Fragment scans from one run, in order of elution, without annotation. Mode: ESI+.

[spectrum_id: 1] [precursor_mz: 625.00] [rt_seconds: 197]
Ion m/z,I
84.960,15
127.039,15
145.050,10
159.064,10
160.066,7
169.076,14
185.073,8
189.066,21
201.047,12
213.066,11
231.077,28
249.087,100
250.090,13
251.097,14
279.095,11
307.101,11
311.033,8
330.027,9
349.182,7
363.164,20
393.247,81
394.249,13
411.139,33
412.145,7
433.123,39
456.186,9
532.239,49
533.244,11

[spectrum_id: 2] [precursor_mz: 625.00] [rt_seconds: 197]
Ion m/z,I
84.960,18
127.039,17
145.049,11
159.065,10
169.076,10
185.071,9
189.066,16
201.047,15
213.065,12
231.077,29
249.087,100
250.089,13
251.098,16
279.094,17
307.101,12
311.032,9
330.027,10
349.183,13
363.163,25
377.143,8
393.247,89
394.250,15
411.139,35
433.123,29
456.183,11
532.239,38
533.244,8
555.184,7

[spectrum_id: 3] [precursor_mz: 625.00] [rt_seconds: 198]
Ion m/z,I
84.960,19
127.039,20
145.048,12
159.066,13
169.078,7
185.072,9
189.066,12
201.048,15
213.047,9
213.066,13
231.076,23
243.077,7
249.087,100
250.091,11
251.103,16
279.094,16
307.102,13
311.034,14
330.027,17
349.184,16
363.162,31
377.143,8
393.247,70
394.248,12
411.139,39
433.125,17
456.184,12
532.239,21

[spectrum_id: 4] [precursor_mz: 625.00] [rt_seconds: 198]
Ion m/z,I
84.960,21
127.040,26
145.049,13
159.065,13
185.072,10
189.066,8
201.047,17
213.049,9
213.068,16
231.077,24
247.035,10
249.087,100
250.091,12
251.100,18
279.093,18
307.103,14
311.033,13
330.027,21
349.183,24
363.163,35
377.141,9
393.247,48
394.251,8
411.140,41
433.124,12
456.184,15
532.240,10
555.185,10

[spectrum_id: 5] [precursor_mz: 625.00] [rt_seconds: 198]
Ion m/z,I
84.960,24
127.040,22
145.050,15
159.065,11
185.073,13
189.067,8
201.047,19
213.061,24
231.077,31
243.079,8
247.034,11
249.087,100
250.092,10
251.101,16
266.028,7
279.095,21
307.102,15
311.032,15
330.027,23
349.185,32
363.163,44
377.141,7
393.246,24
411.139,51
412.143,8
433.125,7
456.185,17
555.185,11

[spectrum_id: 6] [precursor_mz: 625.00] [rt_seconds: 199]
Ion m/z,I
84.960,21
127.039,18
145.049,13
159.066,10
172.113,9
185.072,14
189.067,8
201.048,17
213.047,8
213.067,15
231.077,29
247.035,10
249.087,100
250.088,10
251.101,14
266.028,7
279.094,17
307.102,14
311.032,15
330.026,20
349.184,37
363.163,41
377.141,9
393.247,10
411.140,58
412.143,9
456.184,16
555.184,13

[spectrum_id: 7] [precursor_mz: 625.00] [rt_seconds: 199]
Ion m/z,I
84.960,20
127.040,19
145.049,12
159.066,12
172.112,7
185.072,12
189.066,8
201.047,14
203.081,9
213.050,9
213.066,17
231.077,35
247.034,9
249.087,100
250.090,11
251.100,12
279.093,14
307.102,13
311.032,14
330.027,17
349.184,42
363.162,41
377.145,8
411.140,61
412.143,9
433.124,7
456.184,17
555.183,12

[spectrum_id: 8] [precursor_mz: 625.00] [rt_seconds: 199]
Ion m/z,I
84.960,19
127.039,18
145.049,11
149.024,8
159.064,8
172.113,8
185.071,14
189.066,8
201.047,16
204.981,8
213.066,11
231.077,33
247.034,9
249.087,100
250.091,12
251.099,10
279.094,14
307.102,13
311.032,16
330.027,14
349.184,47
363.163,47
377.141,10
411.140,55
412.142,9
433.126,8
456.183,20
555.182,11

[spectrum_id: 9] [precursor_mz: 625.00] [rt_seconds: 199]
Ion m/z,I
84.960,18
127.039,18
145.050,13
159.064,10
185.072,10
189.066,8
201.047,13
204.981,11
213.047,10
213.064,12
231.077,27
247.035,12
249.087,100
250.092,13
251.100,12
279.094,17
307.101,13
311.033,15
330.027,12
349.183,61
357.019,8
363.162,56
377.142,9
411.140,52
412.144,10
415.101,8
456.185,28
555.183,10

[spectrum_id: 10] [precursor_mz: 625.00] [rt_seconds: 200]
Ion m/z,I
84.960,15
127.040,17
145.049,12
149.024,9
159.066,9
189.066,8
201.048,12
204.981,12
213.047,9
213.064,8
231.079,19
249.087,100
250.091,14
251.101,10
279.093,14
307.101,12
311.032,13
330.027,11
349.183,65
350.186,8
357.019,9
363.162,61
385.972,8
411.140,45
412.146,8
415.104,12
456.184,23
555.181,9

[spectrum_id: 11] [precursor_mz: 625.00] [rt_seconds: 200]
Ion m/z,I
84.960,13
127.040,16
145.049,9
159.065,7
172.112,6
189.067,8
201.047,9
204.981,10
213.046,8
231.076,12
247.033,7
249.087,100
250.091,12
251.101,11
279.095,12
307.100,10
311.032,12
330.027,12
349.183,73
350.188,9
357.019,7
363.162,58
364.168,7
385.973,7
411.140,39
415.105,14
456.184,20
555.183,8

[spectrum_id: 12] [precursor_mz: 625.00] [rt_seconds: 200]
Ion m/z,I
84.960,14
127.040,15
145.050,11
159.065,8
172.112,10
189.067,8
201.048,11
204.981,9
213.045,7
231.077,11
247.035,7
249.087,100
250.091,11
251.101,10
266.029,8
279.093,12
307.099,11
311.033,12
330.027,21
349.184,92
350.187,13
363.163,61
364.169,7
411.140,39
412.144,7
415.103,10
456.185,20
555.184,9

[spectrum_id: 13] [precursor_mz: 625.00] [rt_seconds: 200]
Ion m/z,I
84.960,12
127.040,13
145.049,8
159.065,7
172.113,9
201.047,10
203.140,6
206.119,5
213.047,7
231.077,8
247.036,8
249.088,67
250.092,8
251.101,7
266.029,8
279.093,12
307.102,9
311.033,10
330.027,23
349.184,100
350.187,15
363.163,47
364.168,6
365.158,6
411.140,25
415.105,6
456.184,15
555.185,7

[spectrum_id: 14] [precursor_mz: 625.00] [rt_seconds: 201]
Ion m/z,I
84.960,10
127.040,10
145.049,6
159.064,5
172.113,7
189.065,4
201.047,7
203.139,5
213.048,6
231.079,6
232.041,4
247.034,6
249.087,41
250.091,4
251.101,4
266.028,6
279.094,8
307.103,7
311.032,9
330.027,19
349.183,100
350.187,14
363.163,32
364.169,4
365.157,5
394.025,5
411.140,15
456.183,12

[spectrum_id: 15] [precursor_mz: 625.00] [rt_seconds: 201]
Ion m/z,I
84.960,11
120.082,4
127.040,8
141.056,4
145.049,5
159.066,4
172.113,5
201.048,8
203.140,4
206.120,3
213.045,4
232.042,3
245.134,3
247.035,4
249.087,24
250.092,3
266.029,5
279.095,8
307.104,5
311.032,8
330.027,13
349.184,100
350.188,14
363.163,23
365.154,5
394.026,3
411.140,8
456.186,8

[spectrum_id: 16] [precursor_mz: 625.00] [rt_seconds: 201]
Ion m/z,I
84.960,8
127.040,7
145.049,4
159.065,5
172.112,4
201.047,6
203.140,3
213.047,5
245.137,3
247.034,5
249.088,14
279.095,7
307.104,5
311.032,9
330.027,7
349.184,100
350.187,13
363.163,16
365.157,4
411.140,5
456.185,8

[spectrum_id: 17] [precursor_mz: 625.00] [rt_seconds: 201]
Ion m/z,I
84.960,9
127.040,7
145.050,4
159.065,4
201.047,6
203.139,3
213.047,5
245.137,3
247.035,5
249.089,7
279.094,6
307.102,4
311.032,7
330.028,3
349.184,100
350.187,14
363.163,12
365.154,3
411.143,3
456.184,6

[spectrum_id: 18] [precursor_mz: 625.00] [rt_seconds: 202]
Ion m/z,I
84.960,8
127.039,6
145.047,3
159.065,4
201.048,7
213.045,4
245.137,4
247.035,5
249.087,5
279.094,7
289.127,3
307.104,4
311.033,9
349.184,100
350.187,14
363.164,14
456.186,5

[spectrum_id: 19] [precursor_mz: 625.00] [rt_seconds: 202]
Ion m/z,I
84.960,8
127.040,5
145.048,4
159.064,3
201.047,5
213.048,5
245.136,4
247.035,4
249.088,4
279.095,6
307.103,4
311.032,7
349.184,100
350.188,13
363.162,15
456.185,3

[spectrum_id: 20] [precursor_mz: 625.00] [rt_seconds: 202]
Ion m/z,I
84.960,7
127.040,5
145.048,4
159.065,4
201.047,5
213.048,5
245.136,4
247.034,4
249.087,3
279.093,5
307.104,3
311.033,7
349.184,100
350.187,15
363.163,15

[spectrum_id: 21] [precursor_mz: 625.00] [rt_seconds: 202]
Ion m/z,I
84.960,7
127.040,5
201.047,5
203.140,3
213.047,3
245.136,4
247.034,4
279.094,6
307.104,3
311.032,7
349.183,100
350.187,14
363.163,14

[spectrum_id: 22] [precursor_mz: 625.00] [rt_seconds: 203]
Ion m/z,I
84.960,8
127.040,5
145.049,3
159.066,3
201.047,6
203.138,4
213.047,4
245.136,4
247.034,4
279.094,6
307.103,3
311.032,7
349.183,100
350.187,14
363.163,13

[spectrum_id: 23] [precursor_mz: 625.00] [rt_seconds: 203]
Ion m/z,I
84.960,8
127.040,5
159.065,4
201.047,6
203.140,5
213.048,4
245.136,4
247.036,4
279.094,5
307.104,3
311.033,7
349.184,100
350.187,14
363.163,11

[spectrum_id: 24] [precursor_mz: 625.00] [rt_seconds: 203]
Ion m/z,I
84.960,7
127.039,6
159.065,4
201.047,5
203.139,5
213.047,5
245.136,4
247.034,5
279.095,6
311.032,8
349.184,100
350.187,13
363.163,11

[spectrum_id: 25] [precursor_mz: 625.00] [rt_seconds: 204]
Ion m/z,I
84.960,7
127.040,5
159.066,4
193.134,4
201.048,5
203.140,4
213.046,5
245.136,4
247.034,5
279.095,5
305.158,3
311.032,9
349.183,100
350.187,15
363.163,14

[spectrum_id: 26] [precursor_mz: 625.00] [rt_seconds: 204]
Ion m/z,I
81.044,3
84.960,6
127.040,4
193.134,7
201.047,5
213.047,5
245.136,3
247.034,4
279.093,5
305.158,4
307.102,3
311.032,7
349.184,100
350.187,14
363.163,18

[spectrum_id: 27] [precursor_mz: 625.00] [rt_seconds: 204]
Ion m/z,I
84.960,5
193.133,6
201.047,4
213.046,4
247.033,4
279.094,4
305.158,4
311.031,6
349.183,100
350.186,15
363.162,17

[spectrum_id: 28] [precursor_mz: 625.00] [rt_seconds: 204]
Ion m/z,I
84.960,3
193.134,4
213.047,3
311.032,5
349.183,100
350.187,14
363.162,11

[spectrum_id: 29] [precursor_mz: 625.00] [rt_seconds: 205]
Ion m/z,I
84.960,8
127.039,5
201.046,5
213.047,9
221.081,4
247.034,8
279.094,5
307.104,4
311.031,12
349.183,100
350.187,14
394.230,4

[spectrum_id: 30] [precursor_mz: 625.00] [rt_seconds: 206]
Ion m/z,I
84.960,14
97.030,4
104.983,4
120.081,4
127.040,10
145.051,5
159.065,5
166.031,5
166.983,4
201.047,10
206.118,7
213.047,17
218.155,7
221.082,9
230.983,4
245.136,5
247.033,14
249.088,5
263.102,4
279.093,11
303.143,4
307.103,6
311.032,26
349.184,100
350.188,11
394.233,10
531.171,9
532.240,5

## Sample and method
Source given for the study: cover crops
Study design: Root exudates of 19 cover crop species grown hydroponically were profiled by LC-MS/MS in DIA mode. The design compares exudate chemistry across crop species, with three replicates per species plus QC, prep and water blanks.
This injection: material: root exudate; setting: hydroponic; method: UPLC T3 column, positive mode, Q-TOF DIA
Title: CoverCrop RootExudates LCMS/MS DIA
Accession: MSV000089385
